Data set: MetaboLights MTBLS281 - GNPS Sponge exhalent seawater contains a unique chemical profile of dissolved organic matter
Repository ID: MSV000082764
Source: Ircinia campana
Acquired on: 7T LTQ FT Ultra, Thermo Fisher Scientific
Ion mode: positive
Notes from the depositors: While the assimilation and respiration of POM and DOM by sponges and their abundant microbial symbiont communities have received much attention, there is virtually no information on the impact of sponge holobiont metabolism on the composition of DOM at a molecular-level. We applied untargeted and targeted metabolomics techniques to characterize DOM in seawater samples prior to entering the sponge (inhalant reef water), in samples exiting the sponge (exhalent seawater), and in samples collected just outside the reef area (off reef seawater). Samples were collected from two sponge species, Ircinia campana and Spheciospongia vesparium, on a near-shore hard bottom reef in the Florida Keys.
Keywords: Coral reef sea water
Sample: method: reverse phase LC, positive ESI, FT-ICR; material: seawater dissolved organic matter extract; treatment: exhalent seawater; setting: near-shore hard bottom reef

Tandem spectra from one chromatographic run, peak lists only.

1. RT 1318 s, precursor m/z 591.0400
Peak m/z = 573.134,419.277,526.910,555.093,511.302,461.237,279.200,582.037,503.178,572.290,531.464,464.238,573.905,547.371,360.339,327.015,544.741,305.281
int = 100,79,47,41,39,35,34,31,29,28,26,25,21,20,20,20,20,19

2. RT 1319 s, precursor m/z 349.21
Peak m/z = 331.130,295.192,277.153,313.054
int = 100,24,14,10

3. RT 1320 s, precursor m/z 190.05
Peak m/z = 148.948,171.999,162.076,143.958,133.996,173.034,120.136,148.096,156.044,171.081,173.903,175.061
int = 100,17,6,6,4,4,4,3,3,3,2,2

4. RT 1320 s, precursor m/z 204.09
Peak m/z = 186.010,125.962,167.888,138.009,161.983,148.034,176.140,187.156,144.011,189.056
int = 100,78,45,9,5,3,3,3,3,2

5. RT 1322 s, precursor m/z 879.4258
Peak m/z = 741.947,619.176,600.639,737.083,604.986,794.165,557.485,825.711,333.277,706.220,601.283,861.583,671.250,791.333,564.083
int = 100,80,66,52,43,35,33,33,24,21,19,9,9,7,5

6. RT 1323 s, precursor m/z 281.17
Peak m/z = 168.890,167.943,166.921,150.993,149.941,263.084,148.995,249.074,179.087,245.214,262.243,234.997,205.035
int = 100,79,31,30,27,24,18,11,6,4,3,2,2

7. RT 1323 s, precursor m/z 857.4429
Peak m/z = 579.213,839.129,834.861,448.458,321.140,729.019,423.079,743.225,510.971,667.592,775.317,755.158,429.253,449.201,578.670,777.040,535.361,364.030
int = 100,19,15,12,9,9,9,8,6,5,4,4,4,4,4,4,4,3

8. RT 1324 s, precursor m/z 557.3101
Peak m/z = 539.107,521.171,429.197,540.038,495.386,513.397,493.217,417.725,475.180,496.384,456.872,521.994,520.404,483.060,412.125,461.010,541.407,291.265
int = 100,28,27,26,19,16,16,15,15,14,13,10,9,8,8,8,7,7

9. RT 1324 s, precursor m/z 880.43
Peak m/z = 853.457,836.238,835.231,643.638,861.974,379.390,845.288,732.327,652.884,601.872,610.358,754.528,453.083
int = 100,77,66,33,31,28,26,23,15,15,11,10,5

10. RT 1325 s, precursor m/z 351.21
Peak m/z = 333.009,295.190,315.089,277.292,297.344,332.228,305.258,334.031,296.785,319.116
int = 100,34,12,6,5,5,3,3,2,2

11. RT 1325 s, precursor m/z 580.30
Peak m/z = 301.130,302.069,453.155,562.182,562.766,479.481,561.407,517.442,543.937,503.229,423.183,541.198,539.201,516.133,466.223,535.697,545.097,253.165
int = 100,81,37,7,6,5,5,5,4,4,4,4,4,4,4,4,3,3

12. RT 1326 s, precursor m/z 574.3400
Peak m/z = 495.301,557.043,556.099,555.474,538.271,530.189,502.247,539.621,323.129,510.219,504.239,272.880,343.166,446.395,529.301,515.162,448.203,470.301
int = 100,67,52,47,32,29,26,25,22,17,16,15,14,14,12,12,12,11
